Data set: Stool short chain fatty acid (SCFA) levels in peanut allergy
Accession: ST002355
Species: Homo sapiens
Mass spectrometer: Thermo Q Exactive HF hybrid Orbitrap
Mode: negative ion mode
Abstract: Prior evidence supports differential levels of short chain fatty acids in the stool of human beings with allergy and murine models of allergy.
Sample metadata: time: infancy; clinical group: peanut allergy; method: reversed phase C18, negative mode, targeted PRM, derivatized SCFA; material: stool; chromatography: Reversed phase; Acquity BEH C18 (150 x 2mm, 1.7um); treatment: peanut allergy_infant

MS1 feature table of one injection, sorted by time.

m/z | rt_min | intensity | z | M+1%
324.859 | 6.44 | 5.8e3 | - | -
271.065 | 6.45 | 5.5e3 | - | -
168.948 | 6.45 | 6.9e3 | - | -
197.081 | 6.45 | 5.6e3 | - | -
174.914 | 6.46 | 1.4e4 | - | -
360.045 | 6.47 | 1.8e4 | - | -
219.862 | 6.47 | 6.5e3 | - | -
468.897 | 6.47 | 5.4e3 | - | -
314.874 | 6.47 | 5.1e3 | - | -
429.196 | 6.48 | 9.2e3 | - | -
158.892 | 6.48 | 7.0e3 | - | -
156.066 | 6.48 | 6.1e3 | - | -
285.080 | 6.49 | 2.4e4 | - | -
202.961 | 6.49 | 5.6e3 | - | -
257.103 | 6.50 | 2.0e4 | - | -
362.951 | 6.50 | 1.3e4 | - | -
332.050 | 6.50 | 1.0e4 | - | -
220.073 | 6.50 | 6.9e3 | - | -
244.898 | 6.50 | 5.9e3 | - | -
327.059 | 6.50 | 2.3e4 | - | -
180.930 | 6.50 | 9.1e3 | - | -
360.954 | 6.51 | 1.9e4 | - | -
390.902 | 6.51 | 7.9e3 | - | -
231.863 | 6.51 | 5.3e3 | - | -
387.876 | 6.51 | 5.5e3 | - | -
235.861 | 6.51 | 8.5e3 | - | -
160.915 | 6.51 | 8.2e3 | - | -
171.831 | 6.51 | 6.7e3 | - | -
202.918 | 6.51 | 5.6e3 | - | -
174.914 | 6.52 | 1.4e4 | - | -
264.929 | 6.52 | 6.6e3 | - | -
207.051 | 6.52 | 5.9e3 | - | -
307.167 | 6.53 | 7.6e3 | - | -
242.875 | 6.53 | 6.4e3 | - | -
180.912 | 6.53 | 5.7e3 | - | -
163.039 | 6.53 | 6.3e3 | - | -
398.887 | 6.53 | 6.0e3 | - | -
345.864 | 6.53 | 5.9e3 | - | -
171.019 | 6.53 | 5.3e3 | - | -
399.920 | 6.54 | 1.1e4 | - | -
199.097 | 6.54 | 1.5e4 | - | -
315.095 | 6.54 | 8.2e3 | - | -
235.991 | 6.55 | 9.6e3 | - | -
190.014 | 6.55 | 6.7e3 | - | -
295.882 | 6.55 | 5.8e3 | - | -
295.906 | 6.55 | 5.6e3 | - | -
191.931 | 6.55 | 5.4e3 | - | -
159.964 | 6.55 | 7.1e3 | - | -
266.078 | 6.56 | 1.2e4 | - | -
180.929 | 6.56 | 9.2e3 | - | -
168.948 | 6.56 | 7.5e3 | - | -
236.104 | 6.56 | 5.3e3 | - | -
341.906 | 6.56 | 5.1e3 | - | -
206.057 | 6.56 | 2.1e4 | - | -
179.034 | 6.56 | 1.0e4 | - | -
172.830 | 6.56 | 5.6e3 | - | -
153.932 | 6.56 | 5.3e3 | - | -
193.050 | 6.56 | 5.3e3 | - | -
159.981 | 6.57 | 8.3e3 | - | -
191.930 | 6.57 | 5.4e3 | - | -
469.914 | 6.57 | 5.3e3 | - | -
352.873 | 6.57 | 5.1e3 | - | -
289.890 | 6.58 | 5.2e3 | - | -
336.041 | 6.58 | 5.2e3 | - | -
314.874 | 6.58 | 5.9e3 | - | -
174.914 | 6.59 | 1.5e4 | - | -
235.861 | 6.59 | 1.0e4 | - | -
241.108 | 6.59 | 6.7e3 | - | -
171.831 | 6.59 | 6.4e3 | - | -
242.875 | 6.60 | 6.6e3 | - | -
238.890 | 6.60 | 6.3e3 | - | -
445.191 | 6.60 | 1.2e4 | - | -
250.083 | 6.60 | 1.2e4 | - | -
202.961 | 6.60 | 6.0e3 | - | -
267.924 | 6.60 | 5.3e3 | - | -
217.108 | 6.61 | 6.3e3 | - | -
488.829 | 6.61 | 6.0e3 | - | -
318.875 | 6.61 | 7.0e3 | - | -
200.129 | 6.61 | 5.3e3 | - | -
235.991 | 6.61 | 9.6e3 | - | -
168.948 | 6.61 | 7.1e3 | - | -
191.931 | 6.61 | 5.9e3 | - | -
161.893 | 6.61 | 5.9e3 | - | -
318.952 | 6.62 | 5.4e3 | - | -
301.079 | 6.62 | 9.5e3 | - | -
306.071 | 6.62 | 5.5e3 | - | -
291.865 | 6.62 | 5.1e3 | - | -
265.928 | 6.63 | 6.2e3 | - | -
236.936 | 6.63 | 5.8e3 | - | -
337.116 | 6.64 | 2.9e4 | - | -
400.111 | 6.64 | 5.3e3 | - | -
219.862 | 6.64 | 5.3e3 | - | -
180.929 | 6.65 | 8.9e3 | - | -
250.916 | 6.65 | 5.7e3 | - | -
239.129 | 6.65 | 5.3e3 | - | -
282.110 | 6.65 | 8.3e3 | - | -
171.019 | 6.65 | 5.8e3 | - | -
280.094 | 6.66 | 2.9e4 | - | -
263.890 | 6.66 | 5.6e3 | - | -
309.964 | 6.66 | 1.3e4 | - | -
